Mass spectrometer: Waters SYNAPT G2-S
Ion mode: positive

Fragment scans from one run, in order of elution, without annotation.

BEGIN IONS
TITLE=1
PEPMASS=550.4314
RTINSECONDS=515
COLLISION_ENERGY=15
104.072 6
121.014 17
137.009 10
147.029 5
149.046 22
163.024 5
165.042 8
177.077 25
187.061 7
193.072 7
215.092 16
216.093 7
344.299 7
370.313 5
382.314 7
400.327 16
401.327 8
418.334 45
419.337 16
420.339 6
485.388 5
550.432 100
END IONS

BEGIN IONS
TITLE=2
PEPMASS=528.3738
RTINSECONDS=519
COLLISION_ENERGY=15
137.009 53
166.078 58
177.131 54
193.072 86
207.139 53
208.031 59
232.118 100
283.263 77
330.885 52
340.109 49
368.314 67
391.134 51
396.302 54
396.314 52
398.178 51
404.752 57
413.224 54
440.900 67
465.074 57
509.392 75
511.342 85
513.354 68
END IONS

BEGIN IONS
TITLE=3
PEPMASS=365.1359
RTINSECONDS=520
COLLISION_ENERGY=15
65.086 5
87.942 5
106.012 5
116.881 6
123.940 7
131.845 7
155.088 8
161.994 5
163.050 7
179.145 5
186.106 5
190.130 5
214.032 7
217.752 6
227.914 7
262.192 7
289.060 9
298.917 8
301.033 5
326.155 8
326.965 6
365.135 100
END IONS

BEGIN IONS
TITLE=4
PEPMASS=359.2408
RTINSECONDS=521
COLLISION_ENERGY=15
85.100 1
88.020 1
93.072 2
116.053 2
121.090 2
122.013 1
135.096 1
136.159 1
162.093 1
168.094 1
243.001 1
280.015 1
305.018 1
311.784 2
319.223 1
326.270 1
331.308 1
338.939 1
340.747 2
344.331 2
348.654 2
359.241 100
END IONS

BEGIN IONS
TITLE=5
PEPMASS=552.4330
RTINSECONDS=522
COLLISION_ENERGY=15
108.976 12
119.015 16
121.014 23
139.007 11
149.047 22
151.042 21
177.078 15
179.074 15
188.066 12
216.093 11
233.106 13
372.301 15
400.323 14
401.331 13
402.327 12
418.334 41
419.331 25
419.340 38
420.337 32
430.360 16
431.357 11
552.436 100
END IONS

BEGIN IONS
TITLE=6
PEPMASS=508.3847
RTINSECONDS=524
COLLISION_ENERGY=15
78.985 7
118.998 28
119.016 6
133.014 28
134.993 6
135.030 43
137.010 13
145.015 5
151.024 20
173.046 33
174.048 6
191.056 7
353.284 5
382.314 15
387.310 8
400.325 23
401.327 6
418.334 41
419.338 16
443.340 8
490.372 8
508.386 100
END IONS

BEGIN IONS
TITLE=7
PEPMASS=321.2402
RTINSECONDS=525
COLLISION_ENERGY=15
92.949 10
99.070 12
120.975 10
144.092 15
157.128 10
173.135 13
207.010 11
247.100 11
249.987 18
249.995 12
265.021 40
273.057 11
277.117 10
281.050 77
282.051 33
282.060 14
283.278 14
283.289 16
290.156 10
290.768 10
297.123 12
321.242 100
END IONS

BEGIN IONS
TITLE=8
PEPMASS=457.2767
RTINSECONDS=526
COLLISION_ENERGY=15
105.071 11
108.973 13
133.101 10
137.010 28
149.044 13
153.004 13
160.084 10
165.025 9
165.041 16
178.199 11
225.161 10
276.271 9
311.258 11
313.040 10
317.211 11
355.050 13
383.129 10
412.225 14
419.279 11
440.319 9
457.274 100
457.282 59
END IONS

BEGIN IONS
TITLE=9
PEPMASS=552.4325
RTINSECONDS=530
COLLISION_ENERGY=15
78.984 14
121.015 14
149.045 19
149.107 27
150.048 11
151.043 10
165.038 13
166.040 11
177.077 13
207.032 9
215.091 12
227.201 42
267.000 10
372.302 9
383.315 24
400.323 9
401.322 11
401.332 11
418.334 17
419.339 49
420.334 24
552.432 100
END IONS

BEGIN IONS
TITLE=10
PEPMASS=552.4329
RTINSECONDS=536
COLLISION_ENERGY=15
78.985 12
104.071 11
121.014 13
123.011 11
149.045 18
149.108 12
150.045 16
151.044 16
177.076 19
179.074 17
187.060 12
215.092 15
216.094 15
217.089 14
382.309 10
383.316 22
401.330 27
418.335 42
419.338 70
420.337 44
430.362 13
552.432 100
END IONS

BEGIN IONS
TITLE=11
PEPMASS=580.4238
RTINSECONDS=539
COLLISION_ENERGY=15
118.998 20
133.015 24
135.027 9
135.031 14
151.024 22
173.045 46
174.046 10
184.075 9
191.054 14
207.034 26
207.070 66
208.071 15
209.067 13
223.064 8
301.139 10
382.312 16
400.326 53
401.327 18
459.350 12
490.372 42
491.379 22
580.423 100
END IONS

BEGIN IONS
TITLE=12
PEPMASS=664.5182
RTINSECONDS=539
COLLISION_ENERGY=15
87.062 14
115.095 23
121.015 10
137.009 5
143.089 7
149.046 15
159.029 6
165.040 10
171.121 11
177.077 21
181.037 7
187.063 11
193.070 7
215.093 21
233.102 11
400.325 17
429.358 10
485.386 7
532.415 8
532.424 10
533.426 5
664.519 100
END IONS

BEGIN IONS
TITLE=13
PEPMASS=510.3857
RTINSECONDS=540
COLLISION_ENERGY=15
107.000 56
132.906 57
133.104 69
146.073 63
174.916 78
177.116 75
184.074 100
231.119 53
232.987 73
268.013 59
319.971 62
337.271 74
369.335 68
382.027 68
401.092 62
411.220 69
481.349 58
493.283 59
495.324 78
495.345 72
502.890 100
507.186 67
END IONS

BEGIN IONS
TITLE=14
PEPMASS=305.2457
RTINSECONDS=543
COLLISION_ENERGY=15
67.057 29
89.939 25
95.085 49
105.069 37
109.101 61
110.975 52
117.074 29
122.975 34
148.989 27
171.077 32
173.106 25
180.173 25
181.015 24
185.135 49
186.013 39
200.846 26
204.062 24
219.032 24
222.941 31
248.018 33
266.997 68
305.244 100
END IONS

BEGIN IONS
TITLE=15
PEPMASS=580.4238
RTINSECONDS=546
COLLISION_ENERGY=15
73.047 14
118.998 19
133.015 21
134.993 9
135.030 22
136.029 9
137.009 11
151.025 22
173.045 48
184.074 12
191.056 13
207.033 21
207.069 49
370.315 7
382.313 15
387.311 8
400.324 59
401.327 12
459.355 9
490.375 38
491.377 20
580.423 100
END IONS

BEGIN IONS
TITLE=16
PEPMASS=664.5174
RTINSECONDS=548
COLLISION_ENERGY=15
87.063 13
115.094 18
121.014 5
143.089 6
149.046 16
163.025 6
165.041 7
171.121 10
177.077 16
187.059 7
187.063 6
193.071 9
215.092 29
216.094 5
233.104 9
382.312 8
400.324 13
401.327 5
429.356 10
532.421 20
533.423 10
664.517 100
END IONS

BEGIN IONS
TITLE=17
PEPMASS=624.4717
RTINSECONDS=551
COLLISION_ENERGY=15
115.094 16
116.095 8
118.997 14
119.998 9
134.013 8
135.030 22
136.031 9
151.024 8
153.021 8
173.046 23
174.046 18
175.043 13
250.118 14
383.321 9
400.323 21
401.324 17
444.340 8
491.373 10
492.374 10
533.422 12
534.417 8
624.471 100
END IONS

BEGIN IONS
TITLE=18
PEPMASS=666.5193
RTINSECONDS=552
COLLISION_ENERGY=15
87.063 11
115.094 16
116.095 9
143.090 8
149.046 13
159.030 5
165.041 7
171.123 6
177.078 16
178.078 9
187.061 6
188.061 8
215.092 19
216.095 13
233.103 8
383.316 9
400.324 8
401.329 8
532.417 6
533.424 17
534.422 9
666.518 100
END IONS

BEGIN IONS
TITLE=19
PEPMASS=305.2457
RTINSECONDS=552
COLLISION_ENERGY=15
97.099 39
107.085 26
107.943 36
118.062 17
119.086 22
131.084 25
149.132 19
152.103 21
158.094 25
179.004 25
179.042 18
193.015 21
195.092 19
203.080 18
206.998 18
218.164 20
246.160 24
250.963 45
251.129 17
265.068 19
266.999 24
305.245 100
END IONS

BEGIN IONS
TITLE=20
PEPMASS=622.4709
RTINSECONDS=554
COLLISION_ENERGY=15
87.063 8
115.094 13
118.998 15
133.014 14
134.993 5
135.030 20
143.090 7
151.024 11
171.121 8
173.045 25
174.046 7
191.056 7
215.092 5
382.312 6
387.310 7
400.324 26
401.326 7
443.337 7
490.374 19
491.376 7
532.420 10
622.470 100
END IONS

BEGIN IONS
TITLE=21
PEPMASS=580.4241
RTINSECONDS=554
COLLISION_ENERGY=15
73.047 9
104.071 8
118.999 19
133.014 20
135.030 24
137.008 8
151.024 24
173.045 33
191.056 8
207.033 19
207.069 47
208.071 8
209.067 6
370.315 7
382.315 10
400.324 45
401.328 18
443.338 10
459.350 10
490.374 44
491.377 16
580.424 100
END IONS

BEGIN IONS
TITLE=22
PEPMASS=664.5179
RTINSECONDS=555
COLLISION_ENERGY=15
87.063 11
115.094 20
121.014 7
143.089 5
147.030 6
149.046 14
159.030 5
163.025 6
165.041 7
171.121 11
177.077 17
187.061 9
193.072 7
215.093 24
233.103 9
382.313 7
400.325 13
429.357 8
485.384 6
532.420 20
533.424 7
664.518 100
END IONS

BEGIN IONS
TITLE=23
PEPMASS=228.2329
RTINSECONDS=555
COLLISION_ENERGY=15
92.989 4
100.955 2
113.998 2
114.093 3
115.087 3
116.107 4
120.085 4
129.058 2
130.039 2
130.064 3
142.062 2
145.035 3
157.074 3
159.121 2
169.100 3
176.066 5
184.072 3
189.116 3
198.089 3
200.147 3
210.827 3
228.232 100
END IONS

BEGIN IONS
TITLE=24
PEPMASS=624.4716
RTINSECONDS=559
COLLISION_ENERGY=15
115.094 19
118.998 13
119.998 7
133.015 14
135.029 19
136.031 7
151.025 10
171.119 9
173.045 28
174.046 14
175.042 7
215.092 9
249.116 9
251.114 11
355.072 8
383.317 11
400.323 18
401.327 27
491.378 16
492.376 12
534.425 7
624.471 100
END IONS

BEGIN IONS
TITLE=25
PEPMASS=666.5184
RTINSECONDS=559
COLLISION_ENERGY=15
87.063 18
115.094 20
121.014 11
143.089 9
149.045 30
171.120 12
177.076 22
178.075 8
187.061 17
193.072 11
215.092 29
216.094 20
217.090 10
233.103 9
382.315 10
400.324 12
401.327 16
486.385 8
532.419 11
533.422 25
534.420 11
666.520 100
END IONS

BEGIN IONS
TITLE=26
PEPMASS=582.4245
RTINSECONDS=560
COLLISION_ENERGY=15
118.998 12
133.014 17
134.013 9
135.012 9
135.030 17
151.025 14
173.046 21
174.045 13
175.042 10
207.033 11
207.069 25
208.070 22
209.031 12
209.067 18
400.325 32
401.326 36
402.328 10
460.350 8
490.371 14
491.375 33
492.374 29
582.422 100
END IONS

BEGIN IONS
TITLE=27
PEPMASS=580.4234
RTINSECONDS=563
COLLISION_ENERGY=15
104.072 6
118.998 13
133.014 12
135.030 20
137.009 8
151.025 10
173.045 25
191.056 9
207.033 15
207.069 24
208.071 6
382.315 12
387.311 10
400.324 35
401.329 13
443.340 5
459.351 11
460.357 5
490.373 36
491.376 19
492.374 9
580.424 100
END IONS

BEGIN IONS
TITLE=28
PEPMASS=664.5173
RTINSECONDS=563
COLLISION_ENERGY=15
87.063 10
115.094 16
121.014 7
143.089 4
149.045 15
159.030 5
163.025 6
165.040 6
171.120 10
177.076 16
187.061 10
193.072 7
215.092 23
216.094 5
233.102 8
382.313 7
400.323 12
429.357 8
485.383 6
532.419 16
533.422 9
664.517 100
END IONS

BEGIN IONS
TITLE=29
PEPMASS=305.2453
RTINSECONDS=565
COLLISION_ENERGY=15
80.052 18
82.064 19
97.105 42
107.087 18
134.068 30
136.952 22
164.988 25
178.967 71
191.126 16
205.022 25
206.998 43
222.937 48
243.240 20
244.020 17
248.987 19
250.966 100
250.983 15
251.967 53
266.999 87
276.150 18
285.044 20
305.249 44
END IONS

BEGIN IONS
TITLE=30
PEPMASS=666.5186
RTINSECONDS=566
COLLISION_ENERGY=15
87.063 11
115.094 19
116.096 8
121.014 8
143.089 7
149.046 13
150.046 10
171.121 10
177.077 18
178.077 8
187.060 10
215.092 25
216.095 13
233.103 8
400.323 12
401.327 12
430.361 12
486.386 8
532.421 8
533.422 20
534.423 11
666.518 100
END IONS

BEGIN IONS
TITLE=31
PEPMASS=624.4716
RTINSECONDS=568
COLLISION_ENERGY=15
118.998 12
135.030 13
149.045 11
151.025 12
173.046 17
174.046 9
221.085 10
222.087 10
249.117 16
250.117 20
251.114 19
382.316 9
400.324 35
401.328 48
402.330 11
490.375 15
491.377 29
492.372 16
502.399 9
533.424 17
534.421 13
624.472 100
END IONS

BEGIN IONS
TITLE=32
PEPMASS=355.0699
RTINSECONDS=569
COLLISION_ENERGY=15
73.048 5
88.022 6
103.074 6
103.077 6
114.046 5
130.065 7
153.910 6
178.968 12
184.112 5
242.945 5
245.157 6
250.969 38
251.970 6
260.247 6
267.001 100
268.000 24
268.981 13
268.999 10
269.006 5
286.012 8
326.968 14
355.069 5
END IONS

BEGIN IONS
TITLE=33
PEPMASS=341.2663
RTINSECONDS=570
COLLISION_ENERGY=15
67.056 1
81.069 1
91.056 1
94.072 1
95.087 1
117.016 1
123.116 1
133.103 1
139.074 1
145.100 1
149.136 1
162.091 1
172.114 1
176.116 1
252.271 1
282.164 1
298.313 1
301.253 1
317.892 1
326.968 1
327.379 1
341.267 100
END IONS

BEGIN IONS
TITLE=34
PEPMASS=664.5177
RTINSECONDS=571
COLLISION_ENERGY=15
87.063 8
115.094 15
121.014 6
147.030 4
149.046 13
159.029 4
163.025 5
165.041 6
171.121 9
177.077 15
187.061 9
193.071 5
215.092 22
216.095 4
233.103 7
382.313 6
400.324 12
429.358 8
485.384 6
532.421 17
533.423 7
664.518 100
END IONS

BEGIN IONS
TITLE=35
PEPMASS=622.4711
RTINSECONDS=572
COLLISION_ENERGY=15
118.998 11
133.014 10
135.029 11
137.009 6
149.045 6
151.025 9
173.045 19
177.077 8
191.057 7
215.092 10
221.084 12
249.116 25
250.117 7
382.314 8
400.324 50
401.327 17
490.374 30
491.377 13
501.396 8
532.421 16
533.422 8
622.471 100
END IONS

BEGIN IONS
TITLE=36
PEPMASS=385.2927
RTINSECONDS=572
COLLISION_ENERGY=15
77.039 1
109.056 1
133.104 2
133.981 1
149.135 1
164.004 1
165.041 1
171.119 1
188.081 1
189.093 1
201.068 1
227.105 1
260.814 1
267.000 2
274.084 1
282.164 1
296.260 1
296.329 1
322.115 1
326.257 1
343.019 1
385.292 100
END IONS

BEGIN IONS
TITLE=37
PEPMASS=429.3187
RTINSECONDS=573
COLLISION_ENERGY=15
81.070 2
107.086 2
109.102 2
133.102 1
135.029 1
135.119 1
136.119 1
143.086 1
145.101 1
150.047 2
153.005 1
165.040 1
181.101 1
208.100 1
263.127 2
282.278 2
315.083 1
329.222 1
341.013 2
397.006 1
411.318 1
429.319 100
END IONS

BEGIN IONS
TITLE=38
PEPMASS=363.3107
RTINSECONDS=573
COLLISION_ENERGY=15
89.064 46
105.067 59
107.089 63
121.105 59
149.063 67
175.059 52
179.985 63
185.004 48
192.976 39
219.140 100
225.126 37
241.165 37
250.729 49
254.105 41
266.063 53
304.187 43
305.286 40
315.249 57
324.991 80
325.988 38
344.071 48
351.104 61
END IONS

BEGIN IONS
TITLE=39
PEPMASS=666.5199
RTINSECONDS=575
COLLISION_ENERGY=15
115.094 9
149.046 15
177.077 15
178.077 11
187.062 11
215.093 19
216.094 17
217.090 11
233.103 11
283.264 70
284.269 9
292.165 13
311.295 74
400.325 32
401.327 31
402.330 10
430.360 9
486.388 9
532.421 16
533.424 38
534.421 24
666.520 100
END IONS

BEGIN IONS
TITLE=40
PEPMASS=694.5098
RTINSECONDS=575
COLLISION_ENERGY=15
87.062 13
115.094 18
143.090 4
171.121 17
173.046 5
207.034 24
207.069 37
208.033 4
208.068 6
209.029 4
225.045 6
237.079 5
309.275 21
309.281 61
310.282 18
311.294 100
312.299 18
459.351 13
604.458 4
605.462 4
694.502 31
694.514 60
END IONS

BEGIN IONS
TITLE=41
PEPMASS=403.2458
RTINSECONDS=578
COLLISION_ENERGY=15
154.078 23
155.086 6
201.047 30
295.089 100
351.151 74
END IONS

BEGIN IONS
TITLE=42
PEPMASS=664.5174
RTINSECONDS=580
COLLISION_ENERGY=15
121.014 7
149.045 15
163.024 6
165.040 8
177.076 20
187.061 10
193.072 9
215.092 28
233.102 10
235.101 7
263.131 9
291.163 16
370.315 8
382.314 9
400.324 62
401.327 17
429.358 9
485.383 9
532.421 45
533.423 25
534.421 8
664.518 100
END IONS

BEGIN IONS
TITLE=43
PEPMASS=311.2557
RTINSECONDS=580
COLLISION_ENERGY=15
81.070 3
135.047 3
136.088 4
143.051 3
156.070 3
159.121 3
172.089 3
173.082 3
185.131 3
191.003 3
192.980 3
209.072 3
249.995 3
250.963 4
252.103 3
252.947 3
253.942 3
269.141 3
278.242 3
296.293 4
297.997 4
311.255 100
END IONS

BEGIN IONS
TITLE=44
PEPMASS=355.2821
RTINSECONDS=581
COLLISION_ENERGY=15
73.047 3
116.052 1
133.093 2
133.103 3
136.989 1
152.185 1
178.965 1
250.968 19
251.964 2
252.964 1
267.000 19
268.001 7
268.976 2
268.999 3
282.283 2
296.919 1
299.204 1
326.963 1
327.000 2
327.788 1
341.008 2
355.282 100
END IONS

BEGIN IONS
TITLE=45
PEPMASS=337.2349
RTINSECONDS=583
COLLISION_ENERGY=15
160.990 1
284.073 1
337.235 100
END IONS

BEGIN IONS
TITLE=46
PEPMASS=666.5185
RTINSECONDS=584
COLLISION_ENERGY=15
149.045 23
150.046 8
163.025 8
165.041 7
177.074 10
177.079 10
187.061 14
193.072 8
215.093 23
216.094 19
217.091 8
233.103 11
291.163 13
292.165 16
293.158 9
400.326 49
401.326 63
402.327 22
532.422 23
533.422 58
534.421 37
666.518 100
END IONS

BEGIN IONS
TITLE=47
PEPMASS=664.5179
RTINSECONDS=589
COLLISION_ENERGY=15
134.993 6
149.044 10
163.024 7
177.076 14
187.062 9
193.071 7
215.094 23
216.092 7
233.104 13
235.101 7
263.133 7
291.163 12
370.315 6
382.315 9
400.323 54
401.321 6
401.330 17
429.358 11
485.381 6
532.422 44
533.423 18
664.518 100
END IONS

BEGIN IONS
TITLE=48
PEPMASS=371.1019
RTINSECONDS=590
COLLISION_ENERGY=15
73.047 5
149.046 4
178.965 5
207.033 6
222.937 10
248.990 14
249.990 6
250.968 52
251.969 13
252.949 5
252.966 9
265.020 16
267.000 100
268.000 28
268.977 7
268.988 5
268.997 15
281.052 22
282.053 9
285.012 10
355.069 15
356.072 5
END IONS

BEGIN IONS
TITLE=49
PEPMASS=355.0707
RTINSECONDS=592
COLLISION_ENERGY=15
73.047 4
178.967 6
222.937 9
223.936 3
250.969 52
251.968 17
252.949 3
252.964 7
252.972 3
253.966 3
267.000 100
268.001 28
268.979 9
268.997 19
269.996 3
285.013 5
324.986 3
326.965 3
327.004 5
355.071 11
END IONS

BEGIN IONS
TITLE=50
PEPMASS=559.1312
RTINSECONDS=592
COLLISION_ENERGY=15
83.085 1
209.030 1
225.113 1
258.943 1
282.044 1
282.053 1
283.049 1
284.048 1
285.040 1
285.049 1
303.146 1
357.066 1
357.075 1
358.069 1
359.062 1
359.075 1
375.097 1
419.273 1
424.296 1
435.826 1
498.670 1
559.131 100
END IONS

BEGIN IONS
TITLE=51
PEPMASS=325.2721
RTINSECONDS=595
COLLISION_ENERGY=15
68.928 4
112.933 4
115.855 4
116.055 6
137.865 4
152.071 4
174.864 4
181.040 7
186.221 8
189.866 5
193.005 4
209.955 5
224.110 4
237.759 5
244.893 6
253.098 8
270.181 5
282.064 4
286.162 4
301.890 5
306.226 6
325.273 100
END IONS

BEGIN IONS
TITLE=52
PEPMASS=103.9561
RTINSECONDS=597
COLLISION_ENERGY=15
74.215 100
END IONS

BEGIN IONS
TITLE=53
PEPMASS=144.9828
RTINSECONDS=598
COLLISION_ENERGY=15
84.033 5
102.956 5
103.956 100
104.952 6
105.072 5
105.956 34
106.959 8
115.104 5
117.058 17
119.069 7
119.084 8
126.917 13
131.084 11
END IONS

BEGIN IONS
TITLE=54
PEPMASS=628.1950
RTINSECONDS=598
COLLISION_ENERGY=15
73.047 14
207.033 44
223.065 30
224.065 15
225.046 10
265.021 8
267.000 74
268.001 20
268.997 9
281.052 54
282.051 18
283.048 10
285.010 9
341.020 24
342.018 13
343.013 8
355.070 100
356.071 37
357.069 18
371.103 23
372.104 11
429.090 18
END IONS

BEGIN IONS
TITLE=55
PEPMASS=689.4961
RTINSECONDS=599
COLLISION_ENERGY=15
97.103 1
109.103 1
170.114 1
184.075 1
192.158 1
207.088 1
293.210 1
351.179 2
353.224 2
353.232 10
354.233 1
407.201 1
409.255 4
410.259 4
481.976 1
577.852 1
613.702 1
632.366 1
673.494 5
674.490 1
674.508 1
689.495 100
END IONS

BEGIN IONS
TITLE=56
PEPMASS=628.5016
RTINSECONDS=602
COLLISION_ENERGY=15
73.047 7
147.068 6
149.045 8
207.032 45
208.033 9
223.064 27
225.045 9
266.999 60
267.996 10
268.995 14
281.052 64
282.048 11
282.058 9
283.048 11
341.019 36
342.022 6
355.072 100
356.072 44
357.066 22
371.094 8
371.104 11
429.091 14
END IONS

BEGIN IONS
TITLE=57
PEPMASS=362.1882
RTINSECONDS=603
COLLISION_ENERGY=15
77.039 15
105.073 14
116.052 23
124.073 16
128.064 15
134.099 24
159.069 21
159.120 15
208.056 21
219.139 14
238.136 23
250.063 100
250.229 16
304.303 15
306.132 44
307.125 16
310.312 36
320.158 18
321.153 17
329.964 19
342.031 20
347.296 24
END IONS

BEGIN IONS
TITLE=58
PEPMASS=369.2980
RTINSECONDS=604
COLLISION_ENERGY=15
148.074 1
150.050 1
176.154 1
178.966 2
196.848 1
222.937 1
250.970 8
265.018 3
265.023 2
267.000 20
268.000 3
268.996 1
281.052 5
282.056 1
285.007 1
326.967 1
327.965 1
328.974 1
353.366 2
355.070 7
356.180 1
369.298 100
END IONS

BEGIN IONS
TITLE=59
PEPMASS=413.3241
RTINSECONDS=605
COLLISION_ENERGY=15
79.054 2
81.071 1
93.072 1
137.062 2
142.957 1
163.923 1
171.120 1
173.131 1
198.035 1
243.212 1
252.160 1
265.158 1
268.752 1
274.112 1
298.277 1
304.190 1
335.160 1
335.220 2
377.231 1
378.230 1
395.240 1
413.324 100
END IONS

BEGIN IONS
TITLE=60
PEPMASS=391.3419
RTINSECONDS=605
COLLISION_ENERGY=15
95.084 42
121.031 87
136.994 38
137.135 61
142.046 39
149.028 96
150.028 49
194.088 41
212.190 49
213.163 68
229.195 41
265.092 39
267.009 44
280.274 46
300.240 44
303.113 78
306.170 39
311.171 38
347.227 47
349.026 100
349.812 57
377.264 52
END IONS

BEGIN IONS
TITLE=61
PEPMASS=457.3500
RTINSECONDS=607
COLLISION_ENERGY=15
134.992 4
135.081 2
136.055 3
147.080 2
165.041 3
196.077 3
205.160 2
239.109 2
289.175 3
313.275 3
315.170 2
316.113 3
342.282 3
383.054 3
415.319 3
421.170 6
425.324 2
425.333 3
439.310 2
441.283 3
443.328 3
457.347 100
END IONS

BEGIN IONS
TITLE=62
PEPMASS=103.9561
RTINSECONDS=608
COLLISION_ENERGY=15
78.466 58
79.056 100
END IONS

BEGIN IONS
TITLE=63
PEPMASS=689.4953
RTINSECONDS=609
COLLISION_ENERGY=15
337.273 1
351.214 2
353.230 5
354.235 1
409.252 2
409.262 2
410.259 1
611.980 1
624.468 1
673.499 1
674.508 1
689.495 100
END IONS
